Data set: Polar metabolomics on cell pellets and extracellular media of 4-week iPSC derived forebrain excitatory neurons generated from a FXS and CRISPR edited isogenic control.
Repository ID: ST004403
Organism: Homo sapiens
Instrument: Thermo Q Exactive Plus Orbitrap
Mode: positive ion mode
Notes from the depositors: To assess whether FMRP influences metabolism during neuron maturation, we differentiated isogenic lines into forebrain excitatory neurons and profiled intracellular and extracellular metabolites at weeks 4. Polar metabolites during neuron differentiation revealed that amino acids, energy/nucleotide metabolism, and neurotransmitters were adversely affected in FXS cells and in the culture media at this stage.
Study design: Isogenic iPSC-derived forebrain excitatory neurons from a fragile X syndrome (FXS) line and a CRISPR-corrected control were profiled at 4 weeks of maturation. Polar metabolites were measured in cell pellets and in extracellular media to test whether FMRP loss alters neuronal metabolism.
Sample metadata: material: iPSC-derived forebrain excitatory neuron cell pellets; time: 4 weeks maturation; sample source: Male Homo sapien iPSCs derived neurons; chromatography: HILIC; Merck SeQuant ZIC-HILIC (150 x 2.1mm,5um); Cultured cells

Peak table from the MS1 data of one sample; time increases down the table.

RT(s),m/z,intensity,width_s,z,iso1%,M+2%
112,194.085,2.3e5,9,-,-,-
112,73.716,2.2e5,6,-,-,-
112,363.290,1.9e5,7,-,-,-
112,361.274,1.9e5,7,-,-,-
112,311.258,1.2e5,6,-,-,-
112,87.092,1.2e5,20,-,-,-
112,240.143,9.9e4,6,-,-,-
112,140.038,9.4e4,10,-,-,-
114,904.591,9.1e5,9,1,48,-
114,504.324,8.7e5,9,1,28,-
114,788.545,8.2e5,7,1,42,-
114,814.559,7.8e5,10,1,51,-
114,790.561,7.3e5,7,1,54,55
114,629.551,6.1e5,9,1,44,-
114,762.529,5.2e5,9,1,53,-
114,801.553,4.9e5,9,1,67,-
114,906.605,4.5e5,9,1,56,-
114,888.572,3.9e5,9,1,58,-
114,836.545,3.4e5,9,1,53,-
114,902.576,3.4e5,7,1,57,-
114,887.564,3.2e5,9,-,-,-
114,577.520,2.6e5,7,1,33,-
114,810.529,2.4e5,9,-,-,-
114,862.559,1.8e5,7,1,70,-
114,886.557,1.6e5,6,-,-,-
114,786.529,1.6e5,6,-,-,-
114,878.575,1.5e5,6,-,-,-
114,864.573,1.4e5,6,-,-,-
114,860.543,1.3e5,6,-,-,-
114,177.114,1.3e5,19,-,-,-
114,193.109,1.1e5,20,-,-,-
115,794.569,7.7e5,20,1,48,-
115,269.227,5.6e5,10,-,-,-
115,545.457,5.3e5,10,1,45,-
115,740.522,4.7e5,20,-,-,-
115,493.390,4.3e5,10,-,-,-
115,625.520,4.1e5,10,1,48,-
115,219.175,3.5e5,10,-,-,-
115,566.552,2.7e5,6,-,-,-
115,776.559,2.7e5,7,-,-,-
115,81.505,2.7e5,7,-,-,-
115,748.529,2.1e5,6,-,-,-
115,601.520,2.0e5,7,-,-,-
115,599.505,2.0e5,6,-,-,-
115,538.520,1.8e5,6,-,-,-
115,998.289,1.5e5,6,-,-,-
116,430.381,1.1e6,10,1,25,-
116,445.120,8.2e5,11,1,36,-
116,429.373,7.3e5,11,-,-,-
116,779.231,7.1e5,10,1,48,-
116,463.332,6.4e5,13,-,-,-
116,549.452,6.2e5,10,1,38,-
116,73.717,5.9e5,9,-,-,-
116,686.181,5.7e5,9,1,47,64
116,780.589,5.0e5,31,-,-,-
116,531.441,4.9e5,11,-,-,-
116,612.163,4.2e5,7,-,-,-
116,760.199,4.1e5,10,1,65,-
116,532.442,4.1e5,9,-,-,-
116,760.513,4.1e5,7,1,45,-
116,563.468,3.9e5,9,-,-,-
116,755.577,3.9e5,16,-,-,-
116,75.609,3.7e5,9,-,-,-
116,114.074,3.3e5,10,-,-,-
116,834.218,2.9e5,9,-,-,-
116,519.140,2.9e5,10,-,-,-
116,700.528,2.7e5,7,-,-,-
116,580.495,2.5e5,7,-,-,-
116,73.828,2.2e5,7,-,-,-
116,614.161,2.2e5,7,-,-,-
116,647.459,1.9e5,6,-,-,-
116,548.541,1.8e5,6,-,-,-
116,566.479,1.5e5,6,-,-,-
116,763.200,1.3e5,6,3,222,-
118,223.064,9.1e5,13,-,-,-
118,834.601,8.2e5,17,1,67,-
118,772.585,7.8e5,18,1,51,-
118,796.584,7.4e5,28,-,-,-
118,463.131,5.1e5,11,-,-,-
118,355.070,5.0e5,13,1,32,-
118,480.158,4.1e5,9,-,-,-
118,742.538,3.4e5,14,-,-,-
118,248.059,3.2e5,7,-,-,-
118,431.179,3.2e5,7,-,-,-
118,466.176,2.8e5,7,-,-,-
118,835.220,2.7e5,6,-,-,-
118,796.621,2.7e5,10,-,-,-
118,729.562,2.1e5,7,-,-,-
118,281.051,2.0e5,6,-,-,-
118,607.391,1.8e5,7,-,-,-
119,806.570,1.1e6,17,1,51,-
119,716.522,6.3e5,18,1,35,-
119,719.542,6.2e5,25,-,-,-
119,87.400,5.6e5,11,-,-,-
119,766.574,5.1e5,21,-,-,-
119,832.585,4.8e5,14,1,63,-
119,768.590,4.6e5,10,-,-,-
119,84.397,4.4e5,16,-,-,-
119,297.083,4.2e5,11,-,-,-
119,322.078,3.8e5,13,-,-,-
119,792.589,3.7e5,16,-,-,-
119,86.952,3.5e5,10,-,-,-
119,190.072,3.3e5,11,-,-,-
119,87.511,2.7e5,7,-,-,-
119,84.284,2.5e5,9,-,-,-
119,90.066,2.4e5,7,-,-,-
119,89.842,2.3e5,9,-,-,-
119,84.061,2.0e5,6,-,-,-
121,84.621,1.1e6,18,-,-,-
121,338.342,1.0e6,14,-,-,-
121,720.553,9.8e5,16,1,50,-
121,421.317,9.1e5,14,-,-,-
121,81.506,7.6e5,10,-,-,-
121,742.575,6.2e5,18,-,-,-
121,794.605,5.0e5,21,1,48,-
121,81.393,4.7e5,10,-,-,-
121,293.191,4.5e5,9,-,-,-
121,532.385,4.5e5,9,-,-,-
121,449.313,4.3e5,7,-,-,-
121,352.306,3.8e5,11,-,-,-
121,294.207,3.7e5,6,-,-,-
121,770.606,2.6e5,9,-,-,-
122,746.605,1.1e6,20,1,37,-
122,754.538,1.0e6,14,1,56,-
122,330.228,8.8e5,10,-,-,-
122,295.191,8.0e5,16,-,-,-
122,838.630,7.8e5,18,-,-,-
122,378.212,7.4e5,10,-,-,-
122,718.574,6.3e5,21,1,51,-
122,297.243,6.0e5,10,-,-,-
122,81.171,5.9e5,14,-,-,-
122,341.175,5.6e5,11,-,-,-
122,309.206,5.5e5,11,-,-,-
122,362.217,5.3e5,11,-,-,-
122,131.086,4.6e5,7,-,-,-
122,678.507,4.3e5,16,-,-,-
122,255.196,3.8e5,6,-,-,-
122,764.602,2.4e5,20,-,-,-
123,249.112,1.0e6,11,-,-,-
123,358.222,8.6e5,10,-,-,-
123,209.154,8.4e5,14,-,-,-
123,227.128,7.2e5,28,-,-,-
123,383.279,6.8e5,11,-,-,-
123,508.181,6.5e5,10,-,-,-
123,81.618,6.2e5,13,-,-,-
123,702.507,6.2e5,14,-,-,-
123,295.227,5.9e5,10,-,-,-
123,344.243,5.5e5,13,-,-,-
123,285.170,5.2e5,14,-,-,-
123,271.154,5.1e5,18,-,-,-
123,392.228,5.1e5,11,-,-,-
123,84.508,5.0e5,16,-,-,-
123,386.254,4.9e5,7,-,-,-
123,325.201,4.9e5,13,-,-,-
123,270.149,4.6e5,7,-,-,-
123,291.253,4.4e5,8,-,-,-
123,221.117,4.3e5,8,-,-,-
123,237.185,4.2e5,10,-,-,-
123,125.000,4.0e5,16,-,-,-
123,775.604,3.8e5,25,-,-,-
123,474.249,3.8e5,18,-,-,-
123,135.117,3.7e5,30,-,-,-
123,311.222,3.6e5,10,-,-,-
123,93.070,3.6e5,24,-,-,-
123,530.288,3.4e5,7,-,-,-
123,159.117,3.4e5,6,-,-,-
123,95.050,3.3e5,7,-,-,-
123,357.170,3.1e5,10,-,-,-
123,703.547,2.4e5,21,-,-,-
125,137.096,1.1e6,27,-,-,-
125,123.117,1.1e6,16,-,-,-
125,139.112,1.1e6,8,-,-,-
125,125.096,9.2e5,20,-,-,-
125,181.122,9.0e5,8,-,-,-
125,309.149,8.9e5,10,-,-,-
125,99.045,8.9e5,18,-,-,-
125,754.573,8.8e5,31,-,-,-
125,132.081,8.4e5,10,-,-,-
125,99.081,7.9e5,25,-,-,-
125,193.123,7.9e5,16,-,-,-
125,141.091,7.8e5,25,-,-,-
125,311.186,7.8e5,10,-,-,-
125,334.186,7.6e5,10,-,-,-
125,748.583,7.4e5,25,1,42,-
125,360.238,7.4e5,14,-,-,-
125,155.107,7.2e5,27,-,-,-
125,251.128,7.2e5,20,-,-,-
125,239.164,7.1e5,10,-,-,-
125,149.133,6.8e5,16,-,-,-
125,139.075,6.7e5,31,-,-,-
125,101.060,6.7e5,28,-,-,-
125,107.086,6.4e5,13,-,-,-
125,460.270,6.3e5,16,-,-,-
125,265.143,6.1e5,20,-,-,-
125,376.234,6.0e5,14,-,-,-
125,332.207,5.9e5,8,-,-,-
125,109.065,5.9e5,20,-,-,-
125,253.180,5.8e5,23,-,-,-
125,163.076,5.6e5,28,-,-,-
125,98.985,5.6e5,16,-,-,-
